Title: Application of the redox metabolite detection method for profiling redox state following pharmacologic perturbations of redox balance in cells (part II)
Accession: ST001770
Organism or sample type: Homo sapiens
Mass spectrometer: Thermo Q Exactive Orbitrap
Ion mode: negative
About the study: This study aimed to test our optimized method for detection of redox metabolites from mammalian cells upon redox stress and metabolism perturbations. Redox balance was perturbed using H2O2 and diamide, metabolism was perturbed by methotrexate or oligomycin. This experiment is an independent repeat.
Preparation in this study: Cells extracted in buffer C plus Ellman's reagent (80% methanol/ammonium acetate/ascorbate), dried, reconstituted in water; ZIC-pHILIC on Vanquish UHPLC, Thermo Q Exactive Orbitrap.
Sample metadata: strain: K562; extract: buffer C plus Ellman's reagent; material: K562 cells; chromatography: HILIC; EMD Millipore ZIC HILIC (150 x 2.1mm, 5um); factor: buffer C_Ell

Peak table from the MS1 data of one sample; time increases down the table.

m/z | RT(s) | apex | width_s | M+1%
194.906 | 891 | 7.3e4 | 50 | -
89.024 | 893 | 3.9e5 | 13 | -
78.959 | 893 | 1.5e5 | 39 | -
158.944 | 893 | 1.5e5 | 241 | -
116.929 | 893 | 9.4e4 | 55 | -
112.937 | 896 | 8.5e4 | 13 | -
121.030 | 898 | 7.7e5 | 55 | -
94.993 | 902 | 1.8e5 | 116 | -
89.025 | 907 | 4.1e5 | 39 | -
94.981 | 909 | 9.4e5 | 35 | -
124.040 | 909 | 7.8e4 | 345 | -
128.035 | 911 | 9.6e5 | 28 | -
94.993 | 913 | 2.0e5 | 11 | -
96.970 | 918 | 5.6e5 | 9 | -
121.030 | 920 | 6.6e5 | 18 | -
224.916 | 920 | 1.7e5 | 240 | -
75.009 | 922 | 1.3e5 | 31 | -
147.030 | 924 | 2.4e5 | 79 | -
78.959 | 929 | 1.4e5 | 55 | -
128.036 | 931 | 9.5e5 | 11 | -
91.022 | 931 | 8.4e5 | 42 | -
121.030 | 931 | 6.8e5 | 13 | -
96.970 | 931 | 5.8e5 | 15 | -
115.077 | 931 | 4.1e5 | 13 | -
94.993 | 931 | 2.1e5 | 18 | -
118.952 | 931 | 1.1e5 | 226 | -
260.893 | 933 | 7.4e4 | 92 | -
258.892 | 933 | 6.9e4 | 196 | -
411.964 | 935 | 4.5e5 | 19 | -
166.055 | 935 | 4.2e5 | 273 | -
129.020 | 935 | 2.9e5 | 59 | -
90.971 | 937 | 2.5e5 | 9 | -
213.982 | 939 | 5.9e5 | 33 | 7
412.955 | 939 | 2.5e5 | 19 | -
74.994 | 939 | 6.0e4 | 193 | -
128.035 | 944 | 9.7e5 | 24 | -
91.022 | 946 | 8.4e5 | 35 | 3
143.108 | 946 | 6.2e5 | 9 | -
444.948 | 947 | 2.7e5 | 25 | 16
115.077 | 948 | 4.1e5 | 15 | -
245.954 | 948 | 1.3e5 | 19 | -
143.108 | 955 | 6.2e5 | 28 | -
280.874 | 957 | 7.3e4 | 133 | -
89.025 | 959 | 3.8e5 | 18 | -
94.981 | 961 | 9.2e5 | 22 | -
214.000 | 961 | 1.0e5 | 64 | -
94.981 | 970 | 8.5e5 | 9 | -
128.035 | 972 | 9.1e5 | 13 | -
156.943 | 972 | 2.6e5 | 239 | -
94.993 | 972 | 2.5e5 | 20 | -
152.927 | 972 | 8.1e4 | 184 | -
143.108 | 981 | 5.9e5 | 11 | -
176.942 | 981 | 7.6e4 | 228 | -
90.971 | 983 | 2.7e5 | 28 | -
94.993 | 983 | 2.7e5 | 24 | -
192.920 | 983 | 1.3e5 | 191 | -
100.986 | 985 | 2.7e5 | 168 | -
78.959 | 985 | 1.0e5 | 9 | -
128.035 | 994 | 9.2e5 | 9 | -
121.030 | 994 | 6.0e5 | 15 | -
115.077 | 994 | 4.0e5 | 44 | -
147.030 | 994 | 2.0e5 | 46 | -
78.959 | 994 | 1.2e5 | 81 | -
128.035 | 1001 | 7.9e5 | 15 | -
121.030 | 1010 | 6.2e5 | 13 | -
140.966 | 1021 | 5.8e4 | 239 | -
94.981 | 1023 | 8.4e5 | 18 | -
121.030 | 1023 | 6.1e5 | 35 | -
328.926 | 1025 | 6.3e4 | 152 | -
94.993 | 1027 | 3.0e5 | 28 | -
94.981 | 1034 | 8.2e5 | 11 | -
94.993 | 1036 | 3.5e5 | 15 | -
154.960 | 1036 | 8.3e4 | 212 | -
143.108 | 1042 | 6.0e5 | 68 | -
115.076 | 1045 | 3.7e5 | 9 | -
94.981 | 1047 | 7.9e5 | 11 | -
147.030 | 1047 | 1.6e5 | 59 | -
250.948 | 1048 | 1.2e5 | 193 | -
91.022 | 1051 | 9.0e5 | 66 | 3
94.993 | 1051 | 3.4e5 | 18 | -
254.919 | 1053 | 1.1e5 | 171 | -
128.035 | 1056 | 8.6e5 | 50 | -
115.077 | 1056 | 3.7e5 | 9 | -
87.045 | 1056 | 1.5e5 | 44 | -
172.971 | 1056 | 1.1e5 | 223 | -
100.986 | 1058 | 2.8e5 | 83 | -
143.108 | 1062 | 6.2e5 | 15 | -
73.030 | 1064 | 3.5e5 | 24 | -
121.030 | 1067 | 5.2e5 | 7 | -
395.969 | 1073 | 1.1e5 | 32 | 13
115.077 | 1075 | 3.7e5 | 18 | -
96.970 | 1075 | 3.5e5 | 9 | -
122.968 | 1075 | 3.0e5 | 206 | -
90.971 | 1075 | 2.6e5 | 15 | -
194.953 | 1075 | 9.4e4 | 151 | -
396.961 | 1076 | 6.5e4 | 31 | 19
128.035 | 1077 | 8.6e5 | 18 | -
394.966 | 1077 | 7.0e5 | 29 | -
94.993 | 1077 | 3.6e5 | 20 | -
94.981 | 1082 | 8.1e5 | 24 | -
91.022 | 1084 | 8.9e5 | 44 | -
100.986 | 1084 | 3.2e5 | 15 | -
73.030 | 1084 | 2.9e5 | 48 | -
89.025 | 1086 | 3.2e5 | 42 | -
117.019 | 1086 | 1.8e5 | 64 | -
121.030 | 1091 | 4.6e5 | 9 | -
128.035 | 1099 | 7.9e5 | 20 | -
121.030 | 1099 | 4.9e5 | 20 | -
147.030 | 1099 | 1.3e5 | 31 | -
87.009 | 1099 | 8.4e4 | 44 | -
94.981 | 1102 | 8.2e5 | 20 | -
143.108 | 1102 | 5.6e5 | 13 | -
222.915 | 1102 | 2.0e5 | 236 | -
180.958 | 1102 | 6.9e4 | 228 | -
94.993 | 1106 | 3.7e5 | 31 | -
156.909 | 1106 | 1.4e5 | 22 | -
246.930 | 1108 | 6.8e4 | 69 | 12
262.908 | 1110 | 1.2e5 | 165 | -
101.024 | 1113 | 1.5e5 | 142 | -
328.880 | 1113 | 1.1e5 | 49 | -
394.852 | 1113 | 1.1e5 | 8 | -
264.908 | 1113 | 9.7e4 | 118 | -
434.844 | 1114 | 7.0e4 | 10 | -
304.901 | 1114 | 6.4e4 | 23 | -
89.024 | 1115 | 3.3e5 | 106 | -
291.895 | 1115 | 1.1e5 | 8 | -
376.866 | 1115 | 8.5e4 | 9 | -
370.873 | 1115 | 8.4e4 | 13 | -
436.845 | 1115 | 8.2e4 | 12 | -
417.856 | 1115 | 6.3e4 | 9 | -
344.878 | 1116 | 8.3e4 | 11 | -
397.860 | 1116 | 7.1e4 | 9 | -
478.858 | 1116 | 6.0e4 | 8 | -
143.108 | 1117 | 6.2e5 | 52 | -
120.972 | 1117 | 1.7e5 | 87 | -
364.874 | 1117 | 1.1e5 | 8 | -
438.866 | 1117 | 7.4e4 | 8 | -
386.881 | 1117 | 6.8e4 | 7 | -
311.892 | 1117 | 6.5e4 | 9 | -
523.820 | 1117 | 6.2e4 | 5 | -
555.809 | 1118 | 6.7e4 | 7 | -
396.862 | 1118 | 6.1e4 | 9 | -
576.803 | 1119 | 8.7e4 | 7 | -
609.791 | 1119 | 6.2e4 | 9 | -
115.076 | 1121 | 4.3e5 | 58 | -
873.384 | 1121 | 7.2e4 | 9 | -
185.155 | 1121 | 7.1e4 | 343 | -
697.109 | 1123 | 6.9e4 | 9 | -
190.955 | 1126 | 1.4e5 | 6 | -
983.677 | 1126 | 1.4e5 | 11 | -
266.929 | 1126 | 1.3e5 | 13 | -
200.957 | 1126 | 1.3e5 | 9 | -
306.922 | 1126 | 1.2e5 | 6 | -
239.060 | 1126 | 1.0e5 | 8 | -
223.028 | 1126 | 9.0e4 | 5 | -
335.017 | 1126 | 8.4e4 | 6 | -
82.975 | 1128 | 1.8e5 | 6 | -
334.917 | 1128 | 1.1e5 | 11 | -
151.040 | 1128 | 1.0e5 | 22 | -
226.018 | 1128 | 7.9e4 | 10 | -
73.029 | 1130 | 4.4e5 | 93 | -
87.045 | 1130 | 2.7e5 | 95 | -
101.061 | 1130 | 2.4e5 | 238 | -
102.990 | 1130 | 2.0e5 | 11 | -
286.890 | 1130 | 1.1e5 | 9 | -
328.880 | 1130 | 1.0e5 | 6 | -
288.887 | 1130 | 8.6e4 | 9 | -
296.908 | 1132 | 9.6e5 | 21 | -
368.384 | 1132 | 9.3e5 | 20 | -
508.837 | 1132 | 3.4e5 | 20 | -
364.873 | 1132 | 1.1e5 | 4 | -
844.728 | 1134 | 8.4e5 | 17 | -
453.850 | 1134 | 5.9e5 | 19 | -
970.688 | 1134 | 5.7e5 | 19 | -
633.297 | 1134 | 3.7e5 | 15 | -
202.953 | 1134 | 3.7e5 | 19 | -
686.281 | 1134 | 3.2e5 | 20 | -
101.989 | 1134 | 3.2e5 | 26 | -
313.918 | 1134 | 2.8e5 | 13 | -
580.314 | 1134 | 2.4e5 | 17 | -
527.331 | 1134 | 1.2e5 | 9 | -
257.922 | 1134 | 1.0e5 | 4 | -
484.851 | 1135 | 7.7e5 | 18 | -
401.370 | 1136 | 1.0e6 | 18 | -
771.748 | 1136 | 9.5e5 | 21 | -
246.943 | 1136 | 9.5e5 | 14 | -
402.873 | 1136 | 8.6e5 | 19 | -
908.711 | 1136 | 5.9e5 | 21 | -
864.724 | 1136 | 5.6e5 | 19 | -
950.692 | 1136 | 4.9e5 | 19 | -
82.975 | 1136 | 3.8e5 | 15 | -
295.405 | 1136 | 3.2e5 | 19 | -
416.900 | 1136 | 2.9e5 | 11 | -
560.318 | 1136 | 2.7e5 | 19 | 57
666.283 | 1136 | 2.3e5 | 15 | 85
91.638 | 1136 | 2.0e5 | 9 | -
314.919 | 1136 | 2.0e5 | 11 | -
343.897 | 1136 | 1.7e5 | 17 | -
438.865 | 1136 | 9.1e4 | 9 | -
652.791 | 1137 | 7.2e5 | 18 | 6
